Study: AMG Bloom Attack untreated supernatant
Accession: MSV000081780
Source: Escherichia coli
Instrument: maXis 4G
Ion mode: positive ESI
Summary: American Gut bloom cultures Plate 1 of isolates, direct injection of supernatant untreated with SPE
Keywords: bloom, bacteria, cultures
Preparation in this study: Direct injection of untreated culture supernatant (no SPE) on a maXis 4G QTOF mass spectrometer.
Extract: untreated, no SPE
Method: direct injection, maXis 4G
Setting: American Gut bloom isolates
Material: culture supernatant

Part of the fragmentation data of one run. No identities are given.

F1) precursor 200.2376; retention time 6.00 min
118.0673, 100; 153.1027, 97; 82.9444, 89; 159.0941, 77; 186.1067, 77; 158.9605, 60; 144.0827, 57; 98.9855, 54; 149.9825, 31

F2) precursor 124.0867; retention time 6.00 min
124.0871, 100; 108.0680, 3

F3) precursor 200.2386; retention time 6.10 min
200.2401, 100; 100.9887, 12; 105.0374, 9; 82.9462, 8; 141.9338, 8; 159.9594, 7; 170.1378, 7; 85.1006, 7; 133.9885, 6; 158.9730, 6; 118.9439, 6; 80.9483, 6; 147.0885, 6

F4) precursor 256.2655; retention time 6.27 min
82.9453, 100; 86.0634, 98; 214.9741, 74; 80.9439, 70; 103.0728, 56; 242.1376, 47; 140.9074, 30; 220.0470, 30

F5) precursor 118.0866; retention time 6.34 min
118.0863, 100; 106.0250, 11

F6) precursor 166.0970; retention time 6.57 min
166.0995, 100; 124.0881, 60; 120.0786, 22; 125.0699, 9; 84.9652, 9; 149.0523, 7; 107.0504, 6; 82.0227, 5; 123.0929, 5; 113.0501, 5; 148.0938, 5; 151.1073, 5; 144.0017, 4

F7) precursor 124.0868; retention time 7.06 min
124.0870, 100; 83.0569, 3

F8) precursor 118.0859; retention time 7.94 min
118.0860, 100; 100.0763, 7

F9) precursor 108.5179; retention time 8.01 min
97.0093, 100; 100.0091, 100; 105.0161, 81; 106.0149, 74

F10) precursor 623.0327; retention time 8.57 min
623.0327, 100; 540.0060, 66; 246.9233, 47; 393.9700, 44; 243.9415, 39; 475.9948, 33; 331.9577, 31; 245.9371, 29; 558.0150, 29; 269.9374, 27; 477.9879, 23; 287.9484, 23; 309.9524, 22; 244.9269, 22; 212.9138, 22; 247.9337, 21; 289.9425, 18; 329.9612, 18; 285.9568, 18; 455.9920, 17; 274.9333, 16; 265.9445, 15; 351.9645, 15; 413.9690, 14; 229.9190, 14; 352.9479, 14; 248.9791, 13; 415.9702, 13; 371.9705, 12; 252.9354, 12; 168.0050, 11; 373.9631, 11; 239.9524, 10; 291.9355, 10; 311.9491, 10; 290.9293, 10

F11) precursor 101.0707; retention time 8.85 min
101.0709, 100; 98.0074, 6

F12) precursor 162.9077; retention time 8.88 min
122.0814, 100; 106.0583, 80; 119.0601, 68; 148.0854, 68; 150.9765, 57; 132.9692, 55; 124.0777, 50; 97.0737, 48; 119.0443, 45; 107.0595, 41; 108.0676, 39
